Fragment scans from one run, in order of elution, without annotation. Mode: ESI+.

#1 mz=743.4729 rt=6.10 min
227.193(21), 228.249(13), 393.704(7), 413.237(100), 473.215(13), 533.080(6),
683.377(21), 685.410(32), 725.442(26), 726.423(99)

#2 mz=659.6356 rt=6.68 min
255.218(59), 329.353(57), 330.255(100), 331.323(65), 455.733(60), 577.074(39),
592.652(21), 636.948(29), 641.272(33), 642.624(95)

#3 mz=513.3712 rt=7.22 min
90.064(11), 133.087(100), 134.090(29), 177.113(23), 178.118(9), 184.074(5),
271.315(15), 327.205(15), 328.209(14), 444.893(5)

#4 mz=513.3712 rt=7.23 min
133.120(5), 327.219(100), 328.236(62), 373.308(5), 374.743(21), 375.401(71),
453.426(4), 455.131(77), 495.396(55), 496.420(64)

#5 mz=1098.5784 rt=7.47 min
419.307(7), 569.362(9), 703.353(100), 812.700(3), 853.510(12), 901.365(3),
986.590(3), 987.590(70), 1013.217(4), 1080.702(3)

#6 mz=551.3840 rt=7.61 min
104.108(4), 146.983(94), 346.335(47), 368.317(5), 492.310(100), 551.385(23)

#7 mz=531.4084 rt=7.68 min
104.108(4), 184.054(2), 184.074(100), 185.078(38), 186.079(27), 531.411(2)

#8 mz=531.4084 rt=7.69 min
184.065(100), 185.051(32), 186.045(15), 511.554(2), 512.434(64), 513.421(45)

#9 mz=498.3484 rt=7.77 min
104.136(6), 184.080(23), 185.042(9), 186.065(6), 478.418(5), 479.420(17),
480.399(100)

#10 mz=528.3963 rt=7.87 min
104.108(49), 149.943(3), 184.075(100), 252.042(4), 258.112(6), 278.227(3),
429.837(3), 432.424(3), 454.089(3), 511.391(18)

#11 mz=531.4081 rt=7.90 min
104.108(44), 105.111(12), 184.074(100), 185.078(29), 186.079(8), 347.339(2),
512.394(9), 513.397(3), 531.407(11)

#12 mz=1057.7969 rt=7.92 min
104.108(57), 184.075(77), 258.112(3), 511.392(14), 529.403(100), 530.406(12)

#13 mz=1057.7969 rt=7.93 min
511.534(33), 529.496(100), 530.152(38), 543.445(13), 632.219(12), 632.889(75),
998.761(2)

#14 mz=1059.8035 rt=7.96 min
104.108(79), 105.111(13), 184.074(100), 185.078(18), 186.079(6), 512.395(10),
513.399(6), 529.402(45), 530.406(67), 531.408(43)

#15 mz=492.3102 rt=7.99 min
146.983(20), 346.335(12), 368.319(1), 448.284(2), 492.311(100)

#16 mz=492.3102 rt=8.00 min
146.914(100), 254.278(5), 320.289(6), 346.282(100), 368.278(35), 392.880(5),
431.224(12), 434.526(5), 448.320(36), 474.254(17)

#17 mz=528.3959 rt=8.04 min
184.035(34), 509.523(5), 510.423(100), 511.397(23)

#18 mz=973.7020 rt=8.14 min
346.352(16), 469.364(21), 485.764(2), 487.322(100), 488.125(3), 912.668(4)

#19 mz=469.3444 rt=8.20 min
154.972(3), 272.231(9), 315.382(8), 365.128(3), 413.055(13), 425.313(6),
426.258(100), 451.264(10), 452.296(3)

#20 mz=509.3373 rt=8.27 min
184.175(2), 448.345(100), 466.343(100), 491.316(20), 492.290(3)

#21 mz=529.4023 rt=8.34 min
104.108(49), 184.074(100), 258.111(2), 346.338(3), 511.392(9), 529.404(19)

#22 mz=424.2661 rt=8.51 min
105.068(12), 225.105(38), 301.181(100), 329.193(8)

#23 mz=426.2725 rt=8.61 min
105.071(100), 106.074(68), 107.077(11), 226.133(3), 302.164(3), 303.168(3),
330.196(3), 331.199(9)

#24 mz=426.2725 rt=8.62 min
106.119(8), 225.124(16), 226.143(37), 227.147(20), 301.152(18), 302.205(83),
303.198(100), 330.359(5), 331.243(11)

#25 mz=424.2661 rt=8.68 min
105.042(12), 225.095(38), 301.139(100), 329.168(8)

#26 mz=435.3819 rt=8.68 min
177.141(22), 239.210(66), 281.037(28), 353.083(35), 375.409(67), 377.250(47),
388.449(25), 407.339(34), 416.392(41), 417.402(100)

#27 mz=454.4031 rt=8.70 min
239.195(8), 252.216(13), 321.336(10), 368.957(21), 388.384(10), 394.298(70),
396.314(55), 422.331(14), 436.404(84), 437.338(100)

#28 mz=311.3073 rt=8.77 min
101.108(5), 109.102(2), 242.249(4), 268.265(80), 282.281(100), 311.304(60)

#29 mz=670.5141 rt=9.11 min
283.215(78), 415.207(4), 609.367(2), 652.599(12), 653.470(100)

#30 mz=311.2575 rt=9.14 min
147.130(6), 151.197(12), 167.011(8), 179.197(15), 223.201(13), 237.191(13),
268.318(100), 275.290(26), 282.256(39), 293.287(80)

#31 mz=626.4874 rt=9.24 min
283.258(59), 415.304(3), 608.598(12), 609.482(100)

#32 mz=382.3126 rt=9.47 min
159.102(4), 261.292(3), 299.347(3), 300.257(100), 301.213(9), 322.157(6),
324.367(3), 363.314(10), 364.363(25), 365.360(15)

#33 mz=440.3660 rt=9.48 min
358.208(7), 372.267(6), 380.291(11), 382.450(25), 383.665(8), 394.437(11),
395.406(11), 421.707(11), 422.439(100), 423.357(61)

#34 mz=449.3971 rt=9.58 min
239.232(25), 282.316(18), 337.196(22), 367.266(86), 389.376(26), 391.463(57),
403.377(28), 407.182(17), 431.452(100), 441.387(23)

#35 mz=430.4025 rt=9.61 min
185.076(15), 236.151(17), 341.116(26), 342.006(73), 352.262(15), 370.357(51),
371.202(17), 412.442(100), 413.310(24), 422.016(29)

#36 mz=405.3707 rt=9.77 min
195.121(95), 271.283(22), 279.301(26), 327.263(100), 345.100(25), 359.177(19),
369.375(45), 377.272(21), 387.320(98), 388.413(37)

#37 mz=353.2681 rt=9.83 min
112.900(1), 128.955(1), 174.967(1), 181.847(1), 214.273(1), 281.260(1),
327.660(1), 353.268(100)

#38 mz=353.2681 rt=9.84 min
114.105(40), 151.146(37), 223.049(34), 281.284(70), 303.321(28), 307.257(35),
317.354(43), 334.362(41), 335.348(100), 336.325(57)

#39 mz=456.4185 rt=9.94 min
191.967(43), 297.227(100), 360.340(43), 387.426(46), 404.677(46)

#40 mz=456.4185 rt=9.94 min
297.363(31), 313.297(20), 316.237(17), 362.383(18), 371.157(16), 375.220(17),
398.417(100), 421.379(18), 438.521(47), 439.359(45)

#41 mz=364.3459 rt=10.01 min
103.070(2), 121.114(2), 253.310(11), 290.351(100), 344.388(4), 345.413(25),
346.417(89)

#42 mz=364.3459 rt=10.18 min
248.069(3), 270.324(3), 272.334(100), 290.250(74), 290.943(2), 345.386(12),
346.411(60), 347.349(6)

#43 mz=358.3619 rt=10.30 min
106.090(23), 145.139(23), 192.227(9), 266.322(9), 268.325(16), 282.833(12),
296.344(9), 313.959(14), 329.919(10), 340.382(100)

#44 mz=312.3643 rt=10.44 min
228.235(1), 229.237(1), 312.365(100)

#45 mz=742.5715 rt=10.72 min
311.331(97), 443.403(7), 723.358(2), 724.755(22), 725.588(100)

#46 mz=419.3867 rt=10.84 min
127.109(16), 131.169(14), 135.030(20), 149.035(20), 275.216(69), 293.208(26),
345.183(14), 359.283(22), 362.406(16), 401.360(100)

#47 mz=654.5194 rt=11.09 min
311.261(73), 443.360(4), 636.529(15), 637.458(100)

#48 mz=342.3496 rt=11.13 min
162.111(56), 189.153(51), 211.203(50), 226.035(56), 283.265(100), 309.094(63),
325.180(54)

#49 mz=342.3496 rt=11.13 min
145.140(9), 218.231(10), 245.287(12), 282.317(65), 283.332(91), 286.281(14),
300.226(64), 308.302(13), 324.346(100), 325.282(31)

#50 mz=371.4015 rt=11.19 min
129.093(5), 147.058(4), 247.256(10), 259.097(8), 265.258(59), 283.247(39),
309.332(100), 311.380(4), 353.328(4), 354.439(6)

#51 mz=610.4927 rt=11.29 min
311.332(40), 591.655(2), 593.080(26), 593.719(100)

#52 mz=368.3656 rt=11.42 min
187.107(16), 241.182(23), 269.150(100), 308.283(24), 309.320(53), 310.227(11),
332.275(16), 349.404(13), 350.322(28), 351.256(19)

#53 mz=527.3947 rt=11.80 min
233.112(5), 365.170(12), 366.178(7), 527.395(100)

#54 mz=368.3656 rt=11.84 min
128.152(19), 182.006(47), 200.030(16), 225.226(19), 269.086(22), 286.319(28),
308.315(26), 333.317(15), 339.969(40), 350.404(100)

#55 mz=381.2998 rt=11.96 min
380.239(1), 380.260(1), 380.279(1), 380.312(3), 380.352(100), 381.188(1),
381.201(1), 381.261(2), 381.301(58), 381.356(24)

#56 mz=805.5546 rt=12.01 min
413.291(58), 414.268(100), 415.266(60), 723.218(3), 787.435(3)

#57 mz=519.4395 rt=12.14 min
369.205(27), 437.097(26), 458.655(43), 459.335(26), 461.038(40), 490.263(83),
500.652(38), 501.432(100), 502.411(39), 508.094(29)

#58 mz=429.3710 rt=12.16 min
271.276(8), 318.971(17), 340.980(100), 342.075(20), 360.982(13), 369.406(14),
371.266(22), 399.785(9), 411.417(12), 412.422(14)

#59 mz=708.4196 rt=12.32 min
567.589(32), 573.463(42), 610.255(32), 621.426(100), 648.166(79), 648.795(37),
658.496(54), 690.238(99), 691.548(42), 692.535(34)

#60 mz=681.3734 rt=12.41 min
262.314(61), 517.331(74), 596.321(62), 621.569(63), 622.468(56), 623.437(65),
629.382(89), 663.574(97), 664.467(100), 669.972(56)

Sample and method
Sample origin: Homo sapiens
Instrument: LTQ Orbitrap Velos
Sample: treatment: viral protein NSP7 plasmid; strain: HEK293T; material: cells; time: 48 h
Title: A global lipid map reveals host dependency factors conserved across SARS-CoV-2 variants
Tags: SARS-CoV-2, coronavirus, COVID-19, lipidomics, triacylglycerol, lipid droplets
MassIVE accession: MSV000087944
